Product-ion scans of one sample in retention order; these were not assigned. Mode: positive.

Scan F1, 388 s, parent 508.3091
127.1084: 0.050, 155.0653: 0.075,
155.0972: 0.050, 171.0597: 0.056,
178.1180: 0.078, 200.1080: 0.050,
259.1122: 0.086, 278.0155: 0.052,
351.0998: 0.056, 407.3332: 0.076,
408.3351: 0.134, 409.3374: 0.082,
421.2154: 0.147, 422.2149: 0.089,
429.3168: 1.000, 430.3192: 0.210,
431.3212: 0.065, 460.1592: 0.063

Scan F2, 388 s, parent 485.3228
121.0623: 0.128, 133.0850: 0.394,
165.0916: 0.138, 209.1150: 0.147,
221.1393: 0.151, 239.1467: 0.115,
247.2005: 0.119, 271.1482: 0.109,
277.0077: 0.163, 291.2307: 0.128,
292.2319: 0.122, 359.2022: 0.612,
360.2126: 0.186, 383.1567: 0.125,
401.1608: 0.240, 407.3343: 1.000,
408.3371: 0.163, 424.1763: 0.131

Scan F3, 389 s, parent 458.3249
118.0736: 0.032, 121.0610: 0.106,
133.0835: 0.130, 135.1140: 0.037,
165.0891: 0.058, 167.0916: 0.038,
177.1086: 0.044, 209.1167: 0.043,
248.2022: 0.033, 291.2310: 0.081,
292.2338: 0.029, 315.1772: 1.000,
316.1819: 0.161, 335.2504: 0.050,
397.2923: 0.030, 441.3186: 0.568,
442.3251: 0.167, 443.3185: 0.052

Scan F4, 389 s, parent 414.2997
103.0547: 0.038, 105.0308: 0.057,
121.0639: 0.070, 133.0853: 0.059,
163.0727: 0.050, 165.0894: 0.111,
177.1126: 0.038, 178.1128: 0.038,
209.1121: 0.038, 210.1293: 0.047,
271.1524: 1.000, 272.1539: 0.107,
273.1578: 0.072, 273.1822: 0.046,
291.2300: 0.050, 371.1561: 0.043,
397.2935: 0.226, 398.2966: 0.057

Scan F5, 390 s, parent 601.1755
105.0320: 0.339, 118.9545: 0.144,
141.1138: 0.167, 149.0176: 0.264,
149.0576: 0.207, 163.0734: 0.322,
233.0773: 0.350, 243.1447: 0.155,
261.1051: 0.218, 365.1337: 1.000,
366.1390: 0.218, 400.1526: 0.178,
415.2528: 0.431, 505.3040: 0.161,
515.2788: 0.155, 593.9126: 0.230,
594.4144: 0.218, 598.4385: 0.218

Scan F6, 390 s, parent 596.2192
105.0328: 0.555, 149.0568: 0.616,
163.0736: 1.000, 164.0776: 0.187,
177.1123: 0.065, 193.0836: 0.518,
194.0860: 0.102, 221.1153: 0.224,
222.1230: 0.051, 341.0993: 0.412,
342.1035: 0.090, 342.9262: 0.051,
343.1086: 0.069, 369.1302: 0.090,
370.1355: 0.058, 399.1407: 0.123,
400.1482: 0.060, 401.1566: 0.088

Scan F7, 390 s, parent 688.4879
133.0820: 0.126, 177.1092: 0.171,
221.1399: 0.110, 224.1220: 0.103,
254.0592: 0.084, 265.1667: 0.122,
309.1843: 0.114, 327.2031: 0.118,
365.1784: 0.084, 372.1688: 0.141,
459.2784: 0.091, 503.3051: 1.000,
504.3008: 0.213, 567.2162: 0.103,
609.4487: 0.087, 671.5016: 0.118,
685.4393: 0.198, 685.5045: 0.133

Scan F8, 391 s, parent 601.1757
105.0324: 0.067, 133.0840: 0.116,
177.1070: 0.077, 193.0798: 0.065,
221.1353: 0.120, 233.0735: 0.195,
235.0871: 0.063, 265.1636: 0.077,
327.1991: 0.059, 353.2153: 0.059,
365.1349: 0.268, 371.2221: 0.061,
381.0883: 0.085, 402.1635: 0.073,
415.2526: 1.000, 416.2539: 0.138,
583.4364: 0.071, 593.9213: 0.063

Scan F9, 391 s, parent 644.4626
109.0997: 0.089, 149.0637: 0.082,
155.1815: 0.093, 160.9932: 0.086,
213.2243: 0.110, 309.1895: 0.103,
353.2071: 0.127, 365.1321: 0.185,
385.1863: 0.107, 429.2256: 0.086,
438.0731: 0.089, 459.2757: 1.000,
460.2780: 0.392, 575.3135: 0.096,
595.6669: 0.093, 605.7976: 0.086,
627.4683: 0.192, 641.4141: 0.096

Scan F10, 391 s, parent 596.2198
105.0312: 0.729, 143.0570: 0.090,
149.0572: 0.959, 150.0594: 0.136,
163.0733: 1.000, 164.0767: 0.225,
165.0802: 0.107, 193.0846: 0.604,
221.1133: 0.272, 222.1186: 0.087,
341.0994: 0.601, 342.1021: 0.165,
347.1658: 0.095, 369.1277: 0.087,
370.1304: 0.090, 399.1408: 0.101,
415.2505: 0.543, 593.4405: 0.124

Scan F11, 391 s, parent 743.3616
97.0994: 0.047, 99.0446: 0.051,
107.0844: 0.043, 125.0975: 0.086,
164.0753: 0.045, 227.1263: 0.043,
309.2017: 0.043, 338.1075: 0.045,
351.2377: 0.043, 365.1344: 0.045,
389.2315: 0.049, 465.3757: 0.047,
483.3637: 1.000, 484.3679: 0.212,
555.2998: 0.045, 585.2896: 0.047,
729.5443: 0.064, 740.4375: 0.053

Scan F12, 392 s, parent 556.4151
133.0835: 0.109, 163.0735: 0.058,
177.1103: 0.181, 178.1169: 0.043,
211.7955: 0.043, 221.1362: 0.048,
265.1602: 0.121, 271.2666: 0.078,
327.2017: 0.078, 371.2260: 1.000,
372.2287: 0.247, 373.2293: 0.054,
451.2665: 0.043, 473.3441: 0.181,
474.3454: 0.215, 475.3301: 0.049,
539.4144: 0.088, 549.8888: 0.084

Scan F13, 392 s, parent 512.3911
133.0832: 0.110, 163.0278: 0.040,
177.1106: 0.064, 186.1239: 0.037,
188.0955: 0.036, 221.1396: 0.056,
232.1214: 0.037, 245.1422: 0.046,
254.1385: 0.037, 307.2297: 0.043,
327.1997: 1.000, 328.2047: 0.083,
329.2083: 0.049, 406.2527: 0.036,
406.7526: 0.036, 495.3846: 0.128,
496.3855: 0.040, 505.8581: 0.052

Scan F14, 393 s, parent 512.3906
102.0650: 0.028, 113.1347: 0.027,
133.0857: 0.147, 155.0949: 0.028,
177.1094: 0.133, 219.2115: 0.027,
221.1358: 0.106, 277.7193: 0.029,
283.1760: 0.031, 301.2720: 0.038,
312.2403: 0.028, 327.1989: 1.000,
328.2012: 0.231, 406.2386: 0.038,
415.2581: 0.045, 495.3835: 0.108,
496.3880: 0.035, 508.3299: 0.035

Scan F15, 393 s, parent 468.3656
133.0815: 0.103, 137.1297: 0.058,
143.1094: 0.042, 149.0929: 0.049,
166.0908: 0.043, 168.9239: 0.045,
188.1065: 0.043, 199.1221: 0.103,
210.1121: 0.045, 239.1456: 0.072,
243.2316: 0.051, 283.1726: 1.000,
284.1723: 0.074, 285.1777: 0.042,
362.2233: 0.078, 447.2632: 0.052,
451.3601: 0.123, 452.3604: 0.052

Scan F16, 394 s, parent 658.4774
111.1129: 0.197, 131.0682: 0.147,
165.0905: 0.166, 173.1176: 0.147,
177.1086: 0.147, 179.0028: 0.147,
221.1351: 0.242, 233.0644: 0.147,
271.2535: 0.153, 279.1990: 0.166,
291.1236: 0.153, 309.1844: 0.229,
365.1335: 0.217, 375.2083: 0.153,
474.3700: 0.147, 614.7022: 0.197,
641.4783: 1.000, 642.4840: 0.255

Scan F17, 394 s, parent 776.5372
133.0838: 0.557, 177.1084: 0.328,
221.1383: 0.301, 257.2435: 0.407,
265.1591: 0.372, 309.1916: 0.504,
313.1472: 0.310, 337.1017: 0.266,
353.2303: 0.310, 365.1302: 0.292,
371.0996: 0.239, 510.8521: 0.248,
759.5431: 1.000, 760.5490: 0.345,
763.5121: 0.310, 773.3804: 0.248,
773.5522: 0.283, 774.5701: 0.602

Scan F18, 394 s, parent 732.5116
111.1129: 0.119, 133.0830: 0.203,
189.0374: 0.110, 221.1347: 0.154,
265.1591: 0.150, 269.1357: 0.119,
282.8551: 0.110, 301.2673: 0.189,
311.2187: 0.110, 416.0649: 0.106,
441.8639: 0.106, 500.8048: 0.106,
592.7010: 0.110, 695.4484: 0.106,
715.5200: 1.000, 716.5217: 0.229,
719.5020: 0.128, 730.5408: 0.119

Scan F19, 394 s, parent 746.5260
123.0220: 0.187, 133.0844: 0.285,
177.1086: 0.252, 179.1358: 0.187,
205.1445: 0.203, 209.9564: 0.195,
221.1334: 0.268, 269.0934: 0.219,
271.2665: 0.203, 339.1152: 0.187,
428.1513: 0.293, 429.1639: 0.301,
547.3285: 0.285, 681.4384: 0.187,
694.1293: 0.187, 729.5319: 1.000,
730.5377: 0.813, 744.4434: 0.203

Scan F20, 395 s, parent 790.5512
207.0111: 0.523, 220.9959: 0.591,
226.1207: 0.500, 309.1843: 0.614,
321.1632: 0.614, 326.1815: 0.818,
359.3171: 0.659, 381.2477: 0.636,
449.2373: 0.500, 461.6732: 0.568,
483.0480: 0.591, 572.6033: 0.500,
587.2731: 0.546, 748.1724: 0.568,
773.5698: 0.841, 774.5625: 1.000,
786.5047: 0.705, 787.5437: 0.568

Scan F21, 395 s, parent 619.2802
109.1018: 0.170, 133.0867: 0.189,
142.9375: 0.270, 155.0998: 0.151,
189.1003: 0.176, 213.0444: 0.151,
283.1846: 0.151, 309.1982: 0.164,
322.2365: 0.157, 338.1131: 0.233,
393.2585: 0.151, 411.3216: 0.195,
466.1009: 0.170, 499.3571: 1.000,
500.3577: 0.157, 524.8364: 0.164,
539.3496: 0.182, 617.2909: 0.308

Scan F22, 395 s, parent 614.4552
125.9277: 0.177, 133.0820: 0.284,
145.0160: 0.177, 146.0954: 0.184,
221.1332: 0.262, 225.1590: 0.248,
227.2342: 0.198, 233.0692: 0.326,
237.1125: 0.177, 239.1281: 0.184,
365.1291: 0.177, 435.1859: 0.184,
582.3597: 0.284, 597.4517: 1.000,
598.4598: 0.326, 599.4639: 0.213,
604.8976: 0.177, 612.4626: 0.248

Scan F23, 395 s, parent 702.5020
105.0322: 0.116, 133.0867: 0.288,
163.0737: 0.251, 177.1116: 0.140,
190.1241: 0.144, 221.1366: 0.144,
271.2556: 0.126, 272.2596: 0.126,
309.1861: 0.121, 315.2849: 0.177,
365.1342: 0.670, 375.2197: 0.121,
403.3406: 0.135, 503.3057: 0.191,
606.4127: 0.195, 685.5065: 1.000,
686.5059: 0.312, 687.5073: 0.214

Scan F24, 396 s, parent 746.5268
117.1228: 0.183, 133.0825: 0.206,
161.1193: 0.168, 197.0086: 0.175,
265.1745: 0.191, 266.1758: 0.191,
293.1692: 0.160, 343.1176: 0.191,
371.2251: 0.191, 441.3040: 0.191,
646.5530: 0.175, 649.4344: 0.214,
654.4888: 0.168, 705.7959: 0.237,
718.2629: 0.214, 729.5328: 1.000,
730.5447: 0.229, 742.4568: 0.305

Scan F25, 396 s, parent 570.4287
133.0866: 0.307, 177.1127: 0.163,
221.1335: 0.307, 222.1382: 0.176,
243.2408: 0.170, 273.2381: 0.222,
287.2523: 0.163, 287.9874: 0.150,
301.2166: 0.150, 309.1772: 0.196,
315.2794: 0.216, 341.2200: 0.157,
401.8207: 0.163, 538.8326: 0.189,
549.8272: 0.163, 553.4278: 1.000,
554.4326: 0.477, 555.4264: 0.451

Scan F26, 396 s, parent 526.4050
111.1170: 0.066, 133.0838: 0.164,
177.1106: 0.092, 221.1357: 0.153,
245.1359: 0.098, 271.2549: 0.116,
281.1971: 0.096, 283.1703: 0.094,
287.2586: 0.088, 306.7350: 0.068,
315.2858: 0.081, 327.2004: 0.326,
365.1367: 0.088, 505.2873: 0.079,
507.3664: 0.070, 509.3433: 0.079,
509.4032: 1.000, 510.4040: 0.284

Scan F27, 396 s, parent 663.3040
133.0994: 0.137, 182.2009: 0.137,
191.1041: 0.137, 221.0740: 0.220,
237.0804: 0.143, 243.1154: 0.148,
255.0806: 0.143, 283.1090: 0.159,
287.1455: 0.214, 365.1428: 0.247,
499.3568: 0.264, 543.3817: 1.000,
544.3879: 0.192, 563.3938: 0.258,
564.4147: 0.143, 659.5073: 0.330,
660.5152: 0.621, 661.5167: 0.291

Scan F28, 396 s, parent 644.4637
133.0842: 0.246, 177.1108: 0.172,
221.1357: 0.275, 257.2494: 0.101,
301.2680: 0.146, 302.2719: 0.094,
337.1013: 0.096, 365.1327: 0.123,
451.3649: 0.098, 459.2754: 0.081,
561.3940: 0.513, 562.3969: 0.268,
583.4683: 0.074, 627.4647: 1.000,
628.4727: 0.343, 629.4775: 0.118,
631.4417: 0.076, 641.4783: 0.125

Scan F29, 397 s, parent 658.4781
133.0830: 0.192, 177.1116: 0.121,
221.1341: 0.183, 233.0691: 0.221,
251.0849: 0.133, 309.1912: 0.158,
353.2129: 0.217, 354.2138: 0.117,
459.2749: 0.183, 483.2316: 0.117,
561.3941: 0.696, 562.4037: 0.342,
577.3656: 0.171, 597.4512: 0.121,
641.4801: 1.000, 642.4802: 0.383,
643.4955: 0.229, 656.4915: 0.129

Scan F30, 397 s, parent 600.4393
117.0921: 0.109, 133.0845: 0.259,
161.1143: 0.158, 177.1082: 0.128,
178.1102: 0.084, 199.1202: 0.094,
257.2438: 0.244, 265.1635: 0.099,
301.2719: 0.086, 302.2782: 0.111,
365.1317: 0.170, 397.2406: 0.086,
415.2509: 0.173, 517.3689: 0.089,
583.4391: 1.000, 584.4451: 0.267,
585.4501: 0.128, 597.4475: 0.104

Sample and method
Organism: Homo sapiens
Mass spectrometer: maXis
Preparation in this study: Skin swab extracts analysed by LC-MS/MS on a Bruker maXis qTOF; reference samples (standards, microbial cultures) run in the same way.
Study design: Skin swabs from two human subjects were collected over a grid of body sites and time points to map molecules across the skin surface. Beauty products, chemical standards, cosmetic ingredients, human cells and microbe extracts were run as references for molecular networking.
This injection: material: skin swab
Study: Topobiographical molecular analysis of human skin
